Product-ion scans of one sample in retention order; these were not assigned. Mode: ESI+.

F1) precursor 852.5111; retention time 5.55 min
706.3504 [9999]; 707.3150 [9171]; 399.1676 [4796];
835.3997 [3838]; 708.3454 [3066]; 850.3564 [2883];
398.1246 [2225]; 512.2438 [1483]; 789.9603 [1358];
509.8353 [1302]; 631.0217 [1248]; 791.5456 [1235];
819.0380 [1192]; 611.1168 [1171]; 512.8936 [1116];
710.3986 [1104]; 716.3537 [1068]; 836.2044 [1049];
417.6784 [1044]; 368.7717 [1031]; 824.1158 [989];
513.0829 [944]; 770.7717 [912]; 791.9603 [904];
426.1938 [887]; 360.9457 [859]; 777.5847 [845];
362.9594 [832]

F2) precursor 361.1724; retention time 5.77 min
288.8922 [9999]; 342.8697 [1960]; 289.9866 [1545];
214.8967 [651]; 188.8990 [409]; 247.0211 [281];
256.9234 [227]; 260.8931 [179]

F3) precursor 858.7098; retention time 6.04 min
437.8862 [9999]; 620.0555 [6225]; 840.2391 [6000];
438.8836 [5039]; 417.8024 [4426]; 637.8385 [4206];
638.0555 [3776]; 621.1048 [2517]; 822.2570 [2191];
455.9628 [1985]; 388.8797 [1759]; 841.2597 [1506];
317.9156 [1401]; 456.9301 [1258]; 638.9489 [1187];
840.4037 [1092]; 321.7993 [1014]; 638.2471 [932];
823.3412 [863]; 387.9227 [860]; 823.0674 [798];
425.0122 [775]; 439.9575 [757]; 485.8799 [702];
637.0042 [664]; 293.7997 [597]; 329.9023 [555];
389.9521 [543]

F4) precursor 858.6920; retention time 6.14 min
638.1783 [9999]; 514.9282 [9564]; 437.8930 [9506];
840.3348 [9325]; 841.3248 [9223]; 620.0892 [8622];
839.1910 [8114]; 385.8346 [7411]; 359.8967 [7123];
797.3037 [6528]; 741.1804 [6337]; 812.1788 [6313];
369.3488 [6249]; 424.9366 [5649]; 455.9778 [5292];
639.1080 [5288]; 347.8347 [5195]; 822.2581 [5180];
245.9593 [5151]; 681.2405 [5048]; 842.2566 [4606];
796.3659 [4511]; 765.8654 [4018]; 495.8994 [3913];
439.0238 [3803]; 253.9281 [3762]; 658.1471 [3737];
632.8943 [3569]

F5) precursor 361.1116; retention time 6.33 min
272.9905 [9999]; 246.9683 [8627]; 342.9233 [6806];
198.8136 [6410]; 292.9280 [5414]; 263.9594 [3781];
332.9905 [3728]; 247.9279 [3073]; 310.9130 [2734];
328.9347 [1976]; 199.0805 [1622]; 317.0853 [1110];
190.9889 [903]; 229.8029 [651]; 262.8234 [192]

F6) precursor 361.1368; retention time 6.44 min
272.9291 [9999]; 198.9890 [7841]; 342.9026 [5019];
230.9259 [2544]; 292.8377 [2416]; 246.9639 [2140];
247.8966 [2137]; 344.0252 [2024]; 212.8658 [1888];
238.1158 [1777]; 288.9265 [1648]; 189.9276 [1583];
310.9904 [1405]; 240.9906 [1357]; 332.9274 [1033];
303.0214 [1024]; 343.1346 [893]; 256.8650 [638];
329.0580 [592]; 199.8960 [534]; 171.0215 [411];
263.9893 [411]; 328.8669 [374]; 273.9223 [222];
214.8859 [169]

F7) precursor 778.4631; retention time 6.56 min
483.0700 [9999]; 761.2353 [7533]; 759.2762 [7031];
644.1780 [5351]; 454.0529 [4990]; 731.0204 [4279];
316.9288 [4226]; 547.4044 [4030]; 760.4465 [3889];
734.1447 [3601]; 620.8660 [3564]; 675.8667 [3452];
715.8391 [2942]; 616.0217 [2929]; 680.8583 [2827];
600.0967 [2673]; 600.2510 [2597]; 566.9906 [2539];
710.1472 [2391]; 741.0543 [2256]; 464.7730 [2253];
451.8351 [2228]; 588.1153 [2220]; 675.1165 [2186];
731.3507 [2041]; 481.8031 [2029]; 733.0220 [1944];
744.9719 [1916]

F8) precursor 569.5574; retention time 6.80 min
509.1059 [9999]; 510.1292 [2837]; 353.0205 [1997];
553.3918 [453]; 511.1425 [414]; 354.0140 [385];
517.2106 [344]; 347.8602 [283]; 510.3135 [222];
553.1204 [209]; 399.0271 [194]; 508.2422 [174];
397.1613 [170]; 266.7093 [165]; 535.2595 [164];
551.1852 [152]; 511.3760 [151]; 467.0274 [133];
515.1849 [131]; 439.4481 [114]; 549.8843 [108]

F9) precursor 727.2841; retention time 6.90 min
375.0593 [9999]; 667.2719 [9433]; 708.2235 [8090];
565.1823 [5727]; 599.9285 [5634]; 710.2340 [5595];
459.8656 [4582]; 709.0736 [3989]; 583.1467 [3896];
695.1672 [3855]; 277.0219 [3693]; 498.0536 [3535];
641.3031 [3261]; 568.2719 [3237]; 355.8965 [3232];
394.9594 [3027]; 352.0216 [2854]; 386.9631 [2785];
668.3085 [2597]; 648.1778 [2507]; 554.2412 [2380];
221.8967 [2370]; 439.9905 [2287]; 309.8350 [2204];
666.3024 [2168]; 374.1150 [1999]; 637.9907 [1983];
401.7405 [1950]

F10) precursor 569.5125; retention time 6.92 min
509.1083 [9999]; 510.1481 [3249]; 352.9639 [2214];
509.2593 [1014]; 343.1469 [637]; 444.7719 [494];
354.0647 [492]; 510.2874 [421]; 461.0845 [400];
511.2916 [388]; 347.8035 [261]; 485.1470 [251];
517.1847 [233]; 196.9906 [231]; 553.1465 [229];
463.0852 [214]; 211.9904 [200]; 420.1781 [163];
354.7721 [144]; 510.9933 [118]; 363.0227 [104]

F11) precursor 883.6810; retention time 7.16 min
591.2244 [9999]; 429.0488 [8056]; 430.0961 [4047];
864.2866 [3938]; 865.3569 [2715]; 411.0034 [2624];
375.0778 [2512]; 412.0769 [2291]; 576.1093 [2168];
848.8341 [1694]; 773.0533 [1538]; 737.0870 [1492];
857.4904 [1440]; 847.4574 [1380]; 720.3970 [1297];
712.0533 [1291]; 688.2095 [1272]; 867.1836 [1263];
848.1472 [1235]; 708.2445 [1192]; 789.2093 [1145];
839.5545 [1047]; 754.4635 [1045]; 436.9920 [1026];
634.1778 [1020]; 312.9592 [1001]; 534.9036 [966];
821.1469 [913]

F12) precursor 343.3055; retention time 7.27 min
311.0294 [9999]; 231.0489 [8886]; 266.0842 [7353];
285.8968 [4311]; 246.7890 [4231]; 314.9906 [3723];
214.9286 [2462]; 215.8656 [2406]; 230.0218 [1857];
311.8350 [1698]; 184.9268 [1197]; 232.9580 [936];
233.8943 [558]; 228.8438 [125]

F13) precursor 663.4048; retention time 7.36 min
342.9805 [9999]; 343.9049 [1474]; 646.2331 [1415];
644.1367 [1398]; 645.1489 [1211]; 626.1906 [403];
647.0757 [361]; 644.3249 [357]; 607.2169 [352];
476.9906 [321]; 628.1838 [321]; 344.9604 [310];
645.3834 [281]; 406.9418 [274]; 266.7420 [263];
420.0245 [254]; 359.9593 [227]; 627.9623 [200];
629.0850 [189]; 240.2094 [187]; 551.1781 [181];
352.8362 [180]; 341.8353 [177]; 352.0529 [176];
334.9779 [173]; 350.9276 [163]; 552.1778 [157];
500.9901 [155]

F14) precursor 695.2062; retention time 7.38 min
374.9635 [9999]; 342.9579 [9657]; 343.9960 [2162];
375.9856 [1797]; 678.0981 [962]; 676.1462 [875];
677.0060 [680]; 658.1413 [529]; 675.8374 [439];
675.1826 [394]; 374.0716 [365]; 347.9128 [337];
660.2419 [330]; 369.6803 [298]; 376.0650 [272];
514.9592 [265]; 517.9916 [244]; 292.7094 [212];
678.2977 [207]; 657.9533 [204]; 355.1057 [203];
392.9908 [202]; 381.8972 [169]; 506.1192 [166];
342.1470 [163]; 317.8968 [162]; 425.8035 [161];
334.8974 [161]

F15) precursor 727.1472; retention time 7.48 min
375.0338 [9999]; 725.3427 [3232]; 434.8972 [3110];
710.1155 [2946]; 707.2225 [2920]; 503.2057 [2729];
709.2173 [2480]; 649.2213 [2322]; 278.8342 [2165];
408.9606 [2162]; 691.2251 [2099]; 374.0558 [1994];
661.1971 [1950]; 582.0533 [1839]; 375.9631 [1704];
318.0530 [1686]; 690.1689 [1560]; 254.7718 [1544];
691.9478 [1437]; 360.7101 [1332]; 677.1797 [1289];
271.0843 [1282]; 690.3061 [1228]; 353.8035 [1192];
643.1470 [1189]; 699.1777 [1158]; 693.0226 [1088];
678.3035 [1078]

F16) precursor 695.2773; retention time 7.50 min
342.9323 [9999]; 374.9929 [4428]; 677.1155 [3869];
677.3578 [2812]; 374.1351 [2381]; 660.1099 [2207];
676.0513 [1981]; 658.1378 [1764]; 659.2527 [1572];
485.0135 [1246]; 481.1467 [1197]; 344.9478 [1183];
563.3342 [1143]; 677.9891 [1113]; 647.3193 [1058];
678.1827 [1053]; 367.8624 [1036]; 445.0035 [948];
489.8940 [916]; 676.2375 [812]; 663.2293 [801];
368.9594 [801]; 390.8029 [763]; 635.0840 [737];
367.0837 [723]; 376.0017 [704]; 355.9594 [628];
529.9953 [612]

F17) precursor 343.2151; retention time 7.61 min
198.8742 [9999]; 310.9143 [7875]; 231.0578 [7514];
329.9595 [5375]; 216.0123 [5009]; 284.0222 [4919];
229.2407 [4841]; 310.2409 [4714]; 292.9283 [4338];
324.9281 [4123]; 215.1466 [3855]; 312.0238 [3691];
329.1187 [3274]; 328.7718 [3186]; 213.0215 [2619];
311.1306 [2204]; 311.6778 [1905]; 246.8366 [1802];
199.0450 [1705]; 282.9589 [1631]; 131.0509 [1365];
315.1512 [1164]; 216.8609 [796]; 314.9231 [732];
259.3229 [287]

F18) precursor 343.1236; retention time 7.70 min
198.9530 [9999]; 310.8913 [7157]; 230.8911 [4914];
199.8554 [2182]; 190.9281 [1653]; 130.9781 [1529];
293.0235 [1529]; 314.8813 [1398]; 315.1298 [1371];
229.8944 [1368]; 231.0602 [1101]; 217.0532 [815];
282.9656 [809]; 329.2114 [744]; 328.8341 [473];
283.1174 [447]; 238.9269 [397]; 243.0825 [321];
311.9897 [291]; 152.8373 [282]; 218.9240 [239];
231.8323 [222]; 152.9904 [217]; 200.1320 [175];
228.8625 [165]; 132.0486 [162]; 217.8728 [153];
232.0317 [137]

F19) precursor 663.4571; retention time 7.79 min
342.9709 [9999]; 343.9675 [1249]; 344.9682 [1042];
340.9706 [395]

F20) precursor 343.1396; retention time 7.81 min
230.9322 [9999]; 310.8966 [6435]; 198.9660 [6196];
311.9483 [1832]; 190.9111 [1612]; 272.9275 [1374];
246.8468 [1341]; 283.8116 [1207]; 131.1248 [1056];
314.9360 [1025]; 199.9412 [918]; 229.8960 [771];
247.0988 [720]; 282.9991 [715]; 231.9452 [644];
229.1472 [581]; 153.0246 [421]; 248.7721 [380];
222.1771 [314]; 315.9591 [281]; 198.1495 [256];
130.0138 [221]; 308.8641 [188]; 245.9273 [144];
292.8349 [130]; 217.9095 [112]; 191.9541 [105];
214.9236 [104]

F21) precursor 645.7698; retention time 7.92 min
509.1148 [9999]; 510.1084 [3012]; 353.0057 [1136];
511.1035 [481]; 439.0011 [193]; 353.9971 [146];
629.1469 [102]

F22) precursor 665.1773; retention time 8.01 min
342.9500 [9999]; 344.9598 [4101]; 343.9712 [2583];
345.9746 [723]; 331.0247 [203]; 646.8655 [160];
647.9918 [130]; 469.8664 [128]

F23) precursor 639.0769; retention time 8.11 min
331.0025 [9999]; 316.9569 [4045]; 318.1194 [1463];
331.7950 [1073]; 344.9834 [1019]; 343.0339 [798];
317.1160 [664]; 313.8997 [583]; 317.7902 [525];
537.8056 [363]; 556.8984 [339]; 318.9592 [336];
255.8341 [281]; 318.2133 [276]; 314.9495 [272];
397.0843 [264]; 559.0220 [250]; 349.1467 [241];
622.1349 [238]; 621.0228 [230]; 231.1181 [221];
622.2744 [204]; 372.9772 [199]; 238.1152 [194];
347.1154 [193]; 345.8666 [191]; 312.7727 [177];
540.4905 [171]

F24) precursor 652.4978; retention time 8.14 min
330.9622 [9999]; 342.9229 [7328]; 344.9616 [6616];
343.9774 [2331]; 332.0236 [1344]; 346.0414 [624];
473.0844 [501]; 414.9925 [472]; 327.0501 [426];
555.1477 [377]; 633.3971 [333]; 357.9400 [329];
409.8655 [291]; 198.8342 [290]; 494.0829 [287];
498.0530 [285]; 272.9595 [277]; 572.3660 [276];
332.9562 [262]; 636.1837 [262]; 327.9279 [260];
634.2836 [243]; 230.8655 [235]; 550.3964 [213];
353.0654 [209]; 273.8028 [169]; 333.1119 [164];
592.1156 [163]

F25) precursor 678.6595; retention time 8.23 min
660.2283 [9999]; 366.9500 [6655]; 642.2035 [6298];
525.0266 [4726]; 365.9656 [4231]; 661.2192 [3764];
348.9445 [3112]; 643.1733 [2766]; 367.9665 [2505];
349.9316 [1857]; 524.0087 [1837]; 539.0938 [1817];
555.0928 [1572]; 567.0732 [1566]; 526.1239 [1473];
347.9341 [1396]; 624.2487 [1390]; 625.2261 [1120];
506.9753 [1056]; 538.0752 [962]; 520.1727 [888];
554.0354 [864]; 644.2542 [857]; 403.0194 [835];
516.1305 [818]; 659.1949 [768]; 368.9420 [723];
330.9293 [718]

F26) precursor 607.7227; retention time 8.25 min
277.0471 [9999]; 317.0077 [9853]; 295.0309 [6708];
589.3394 [6606]; 241.0438 [3847]; 312.9022 [3249];
553.3057 [3239]; 295.9843 [2839]; 330.9080 [2549];
261.0795 [2379]; 291.0384 [2344]; 401.0972 [2191];
298.8802 [2164]; 383.2280 [1940]; 449.0012 [1900];
572.4548 [1817]; 230.9811 [1794]; 259.0451 [1728];
590.3306 [1618]; 278.0038 [1581]; 588.7723 [1572];
419.0855 [1531]; 536.8342 [1474]; 536.1818 [1379];
313.9278 [1332]; 298.0840 [1272]; 430.0532 [1200];
389.0334 [1190]

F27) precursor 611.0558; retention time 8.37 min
316.9739 [9999]; 332.9524 [1694]; 298.9159 [1640];
317.9269 [1110]; 335.1912 [1006]; 593.1191 [713];
246.7721 [654]; 330.9926 [551]; 293.7719 [506];
292.0325 [493]; 340.8028 [483]; 506.9317 [458];
289.8966 [445]; 449.9596 [444]; 299.8969 [428];
381.9905 [428]; 561.0216 [377]; 300.9593 [321];
478.0215 [299]; 284.7401 [267]; 351.2098 [236];
342.9278 [225]; 574.9937 [225]; 591.2518 [223];
533.0212 [222]; 545.3664 [218]; 403.1156 [199];
593.2727 [181]

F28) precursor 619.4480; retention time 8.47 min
298.9655 [9999]; 342.9607 [8998]; 343.9556 [1556];
299.9666 [1124]; 345.0024 [754]; 602.2572 [211];
500.1651 [204]; 301.1795 [198]; 342.2657 [159];
592.4968 [149]; 284.8967 [126]; 603.3542 [122]

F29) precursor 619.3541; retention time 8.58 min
298.9717 [9999]; 342.9583 [4221]; 299.9621 [4206];
343.9692 [1044]; 341.8968 [679]; 344.8860 [605];
340.9761 [581]; 325.0842 [565]; 440.0843 [417];
306.9907 [367]; 453.7103 [364]; 313.1154 [357];
513.9279 [338]; 450.2092 [323]; 300.8419 [311];
243.8655 [286]; 547.0297 [272]; 391.8309 [244];
291.0534 [239]; 490.0852 [223]; 599.1213 [213];
472.9275 [202]; 516.2090 [198]; 321.9274 [192];
411.1155 [189]; 599.8670 [175]; 301.0274 [169];
535.9988 [166]

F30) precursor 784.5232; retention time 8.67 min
701.1705 [9999]; 703.0192 [3374]; 702.1683 [3371];
657.1669 [2685]; 669.2575 [2193]; 750.8469 [1805];
703.2041 [1786]; 658.9294 [1542]; 460.9336 [1525];
671.0094 [1465]; 738.1213 [1357]; 464.9938 [1230];
751.1705 [1191]; 767.0402 [1175]; 782.8671 [1141];
766.2510 [1034]; 505.0531 [1003]; 487.0430 [987];
462.9698 [984]; 701.6667 [980]; 462.7493 [935];
765.1850 [886]; 670.0941 [876]; 659.2835 [875];
488.9908 [770]; 502.1940 [746]; 611.1532 [744];
702.4371 [741]

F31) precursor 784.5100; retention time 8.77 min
765.6837 [9999]; 768.4257 [8427]; 765.3427 [7797];
505.3150 [7167]; 767.0573 [6723]; 709.5532 [5737];
427.0745 [5346]; 554.9279 [5219]; 457.0224 [4997];
691.2095 [4763]; 506.9594 [4499]; 498.1468 [4367];
642.5533 [4062]; 557.8029 [3925]; 589.2100 [3818];
740.2406 [3603]; 538.8675 [3332]; 479.1806 [3249];
486.1779 [3200]; 534.1157 [3171]; 710.6159 [3164];
726.2889 [3115]; 766.3409 [3073]; 494.0840 [2790];
703.3990 [2749]; 320.8661 [2690]; 782.3660 [2439];
764.9348 [2431]

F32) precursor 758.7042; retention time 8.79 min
675.2341 [9999]; 676.2293 [9555]; 677.0446 [9472];
478.8663 [8232]; 740.2996 [7895]; 722.2106 [7309];
641.0845 [7299]; 268.0844 [6562]; 479.0611 [6493];
479.7567 [5478]; 741.3973 [5185]; 480.0482 [5004];
556.9907 [4865]; 657.2092 [4719]; 726.3655 [4399];
382.9905 [4348]; 481.0727 [4079]; 491.0531 [3942];
739.0255 [3881]; 742.2781 [3755]; 507.0226 [3715];
739.3817 [3462]; 670.3032 [3432]; 589.1783 [3361];
742.5197 [3186]; 298.9940 [3181]; 578.0532 [2785];
390.9625 [2778]

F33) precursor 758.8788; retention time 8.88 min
675.2391 [9999]; 741.2964 [6220]; 674.8389 [4336];
462.9628 [3403]; 541.8973 [3322]; 748.9281 [3191];
318.1227 [3032]; 677.1512 [3012]; 679.9722 [2959];
724.2919 [2802]; 565.0845 [2496]; 579.4594 [2474];
639.9285 [2384]; 676.9777 [2350]; 740.4520 [2254];
674.5704 [2184]; 448.8056 [2046]; 478.2771 [2026];
614.2095 [1664]; 461.0258 [1662]; 708.4592 [1654];
444.8657 [1610]; 578.3791 [1584]; 739.2609 [1507];
641.0847 [1490]; 738.6368 [1439]; 742.1660 [1363];
332.0220 [1356]

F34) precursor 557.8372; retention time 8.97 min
539.1769 [9999]; 493.3063 [7646]; 540.2890 [6899];
521.2746 [6684]; 538.3082 [6381]; 383.0251 [5043];
393.1440 [4253]; 377.1572 [3923]; 326.8661 [3440];
446.1161 [3398]; 309.2408 [3305]; 261.0845 [3130];
333.2223 [2910]; 493.0531 [2861]; 189.1150 [2588];
363.1390 [2566]; 541.6470 [2549]; 203.0528 [2472];
488.9596 [2440]; 466.0359 [2361]; 270.9593 [2331];
306.8357 [2317]; 437.0536 [2236]; 168.9906 [2184];
258.1154 [2102]; 278.2089 [2065]; 437.9905 [2035];
541.0839 [2004]

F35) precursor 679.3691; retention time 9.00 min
660.2582 [9999]; 661.1749 [3708]; 642.2554 [2934];
643.2089 [1651]; 662.1686 [639]; 366.9521 [602];
423.5211 [526]; 659.3371 [432]; 365.9852 [355];
644.0743 [349]; 368.0111 [318]; 346.9349 [307];
368.9905 [297]; 348.9886 [293]; 644.3827 [292];
388.9620 [248]; 624.2925 [218]; 388.1895 [218];
341.0091 [214]; 423.0347 [180]; 423.9890 [177];
347.9930 [175]; 387.0371 [166]; 386.6857 [165];
402.2119 [164]; 402.7128 [159]; 401.9064 [156];
395.1047 [140]

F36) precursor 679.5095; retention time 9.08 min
660.2260 [9999]; 660.9779 [3828]; 318.0858 [2739];
661.2556 [2483]; 642.2484 [2346]; 366.9718 [2291];
581.0498 [2106]; 643.2056 [1887]; 358.7836 [1705];
618.6478 [1636]; 649.2716 [1636]; 621.3461 [1620];
662.3011 [1538]; 659.4914 [1459]; 401.6737 [1366];
441.8343 [1327]; 660.5414 [1322]; 342.8965 [1228];
348.0842 [1185]; 663.2395 [1140]; 205.9904 [1128];
300.1158 [1105]; 270.8428 [1078]; 413.8782 [1041];
520.0426 [1005]; 341.0383 [976]; 366.0031 [950];
408.8028 [901]

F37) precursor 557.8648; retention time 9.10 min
539.3041 [9999]; 521.2844 [9052]; 540.3414 [5712];
522.2452 [3296]; 423.1477 [2981]; 503.2683 [2132];
255.0308 [2023]; 300.9711 [1961]; 401.0447 [1949];
409.0824 [1780]; 283.1754 [1682]; 195.9386 [1676];
438.1444 [1595]; 212.9562 [1374]; 239.0119 [1339];
353.1296 [1323]; 419.1430 [1236]; 427.1910 [1180];
325.0572 [1152]; 393.0232 [1144]; 407.0860 [1116];
505.2802 [1102]; 412.9991 [1096]; 214.9866 [1094];
184.9330 [1078]; 381.2350 [1064]; 331.0244 [1056];
395.0775 [1041]

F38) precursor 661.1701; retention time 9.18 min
324.9418 [9999]; 359.0139 [3303]; 325.9532 [1659];
425.8632 [831]; 359.9557 [801]; 641.2314 [253];
615.0609 [223]; 340.9090 [221]; 617.1184 [208];
644.2352 [202]; 642.2576 [192]; 643.9476 [154];
550.9877 [151]; 577.9635 [144]; 326.9050 [135];
369.0102 [132]; 643.2424 [127]; 573.0870 [127];
619.2956 [126]; 230.0377 [119]; 616.0786 [115];
597.5221 [114]; 426.8273 [105]

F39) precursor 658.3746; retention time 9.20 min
639.2252 [9999]; 641.2150 [5888]; 640.2087 [4204];
348.9189 [3796]; 425.9396 [2890]; 642.3169 [2649];
615.0171 [2383]; 613.1750 [2301]; 598.1808 [2106];
360.8490 [1968]; 358.8378 [1802]; 363.9427 [1714];
350.9104 [1645]; 350.0075 [1566]; 352.8713 [1500];
368.8859 [1477]; 243.8608 [1455]; 222.0220 [1399];
480.0977 [1393]; 366.7732 [1377]; 577.9320 [1262];
576.9128 [1222]; 615.1595 [1180]; 317.0219 [1178];
616.9911 [1142]; 359.0891 [1111]; 423.8612 [1099];
352.1005 [1088]

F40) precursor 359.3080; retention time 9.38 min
326.9337 [9999]; 198.8925 [5429]; 230.9053 [2320];
231.9685 [1413]; 327.1673 [656]; 327.9222 [540];
272.7720 [536]; 199.9229 [429]; 217.2039 [420];
295.1779 [381]; 331.0840 [348]

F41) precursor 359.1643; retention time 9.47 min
326.9734 [9999]; 327.8524 [8720]; 199.0271 [1927];
328.1329 [1465]; 198.8315 [1380]; 272.9904 [1197];
230.8612 [285]

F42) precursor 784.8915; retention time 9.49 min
767.1656 [9999]; 504.1457 [9789]; 766.1953 [8598];
480.9497 [8446]; 372.3972 [6928]; 445.0226 [6874];
605.0639 [6679]; 768.6022 [6664]; 708.0845 [6611];
500.1468 [6054]; 473.4775 [5873]; 615.3655 [5825];
765.4158 [5781]; 748.2094 [4882]; 407.2094 [4855];
485.8057 [4753]; 462.0220 [4646]; 675.0536 [4523];
697.3656 [4421]; 607.2150 [4367]; 723.2215 [4248];
452.8700 [4101]; 751.3655 [4025]; 377.0538 [3933];
642.9785 [3576]; 495.0215 [3501]; 691.9919 [3474];
549.1779 [3437]

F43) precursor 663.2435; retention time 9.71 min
326.9857 [9999]; 359.0054 [5141]; 327.9723 [1518];
360.0006 [1333]; 643.2264 [1256]; 644.2170 [882];
646.2936 [359]; 645.3333 [281]; 551.1949 [189];
244.8969 [174]; 198.8810 [170]; 642.8954 [166];
549.0572 [157]; 640.9595 [154]; 353.8828 [153];
381.9287 [141]; 380.9219 [140]; 518.9551 [122];
457.0532 [114]; 350.9282 [107]; 288.1813 [102];
230.9959 [102]; 294.8650 [101]

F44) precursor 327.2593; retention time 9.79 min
198.9442 [9999]; 230.9507 [9906]; 312.8783 [7006];
294.8997 [6484]; 131.0295 [5712]; 229.8670 [4013];
230.0235 [2600]; 190.8366 [1595]; 298.9315 [1561];
132.0217 [1311]; 300.0239 [1131]; 191.0395 [931];
199.8407 [817]; 199.9930 [807]; 251.0221 [737];
231.9303 [729]; 188.0807 [683]; 245.7718 [602];
210.9904 [583]; 136.9277 [513]; 312.0222 [356];
228.8650 [325]; 196.8659 [277]; 295.8949 [274];
246.9585 [263]; 215.8957 [196]; 229.0608 [122];
158.9545 [108]

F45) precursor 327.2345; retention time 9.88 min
230.9139 [9999]; 198.9775 [9120]; 131.0688 [3642];
229.9857 [2409]; 294.8690 [1672]; 191.0222 [1227];
159.0115 [1074]; 232.0224 [804]; 191.8362 [705];
298.9282 [702]; 239.0529 [562]; 199.9234 [511];
217.1754 [497]; 312.9201 [479]; 314.2404 [479];
159.8969 [383]; 295.9279 [352]; 245.9902 [347];
242.8652 [323]; 213.8346 [287]; 192.1180 [265];
267.9895 [234]; 213.1166 [177]; 229.0827 [176];
176.9895 [131]; 241.7978 [124]

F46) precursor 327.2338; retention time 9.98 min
198.8914 [9999]; 230.9194 [6645]; 312.9929 [4206];
229.8194 [3945]; 299.0233 [3503]; 131.1212 [2885];
245.8342 [1427]; 232.0215 [1302]; 229.0155 [1242];
266.9285 [1240]; 311.9943 [1119]; 191.1159 [868];
150.8340 [795]; 294.9355 [718]; 214.8967 [465];
216.9491 [427]; 253.9187 [126]

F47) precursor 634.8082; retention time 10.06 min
328.9904 [9999]; 327.0142 [3620]; 329.9712 [1137];
327.9556 [500]; 198.9957 [161]

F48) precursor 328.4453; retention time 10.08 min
230.9733 [9999]; 198.9953 [9193]; 130.9950 [2189];
296.9973 [1885]; 213.0559 [1494]; 294.8983 [1413];
173.8666 [1405]; 257.8660 [974]; 190.9908 [836];
231.8344 [797]; 312.9240 [763]; 229.9431 [754];
245.0228 [745]; 245.9583 [722]; 192.0213 [296];
251.7271 [251]; 229.2672 [177]; 247.0156 [124]

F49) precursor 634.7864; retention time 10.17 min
326.9974 [9999]; 329.0065 [7861]; 327.9991 [2390];
330.0182 [831]

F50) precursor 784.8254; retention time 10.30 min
599.3028 [9999]; 581.2795 [8896]; 395.0401 [8271];
413.0574 [4458]; 615.2704 [4357]; 597.2083 [2934];
454.0861 [2788]; 481.0841 [2712]; 600.2155 [1997];
765.2421 [1941]; 582.2387 [1791]; 579.3306 [1711];
616.4316 [1615]; 395.9431 [1582]; 615.5599 [1426];
766.3161 [1322]; 769.0856 [1250]; 330.9252 [1142];
430.0558 [1081]; 429.0976 [1065]; 616.0988 [1014];
701.0461 [983]; 410.9420 [946]; 502.1614 [927];
723.4407 [885]; 654.7725 [884]; 766.5527 [875];
724.3069 [831]

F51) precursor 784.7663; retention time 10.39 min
615.2711 [9999]; 413.0537 [6191]; 599.2817 [5419];
481.1157 [4721]; 766.3160 [4292]; 767.4509 [3518];
738.9603 [3056]; 395.0191 [2430]; 472.1210 [2273];
670.3032 [2204]; 741.3653 [2096]; 571.8972 [2032];
429.0919 [1998]; 742.6161 [1815]; 747.2399 [1803];
489.1039 [1733]; 419.0531 [1701]; 507.1312 [1672];
694.0924 [1649]; 397.1155 [1608]; 748.3018 [1604];
487.1372 [1590]; 752.3976 [1578]; 473.2096 [1566];
681.2723 [1507]; 765.6500 [1485]; 687.1581 [1446];
582.2172 [1445]

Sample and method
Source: Fungi
Instrument: amaZon X
Preparation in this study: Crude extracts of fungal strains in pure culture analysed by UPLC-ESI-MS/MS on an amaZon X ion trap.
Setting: root endosphere isolate
Material: crude extract of pure fungal culture
Method: UPLC-ESI-MS/MS, amaZon X
Data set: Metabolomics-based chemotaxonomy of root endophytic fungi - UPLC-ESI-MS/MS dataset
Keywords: Endophytes, Fungi
Accession: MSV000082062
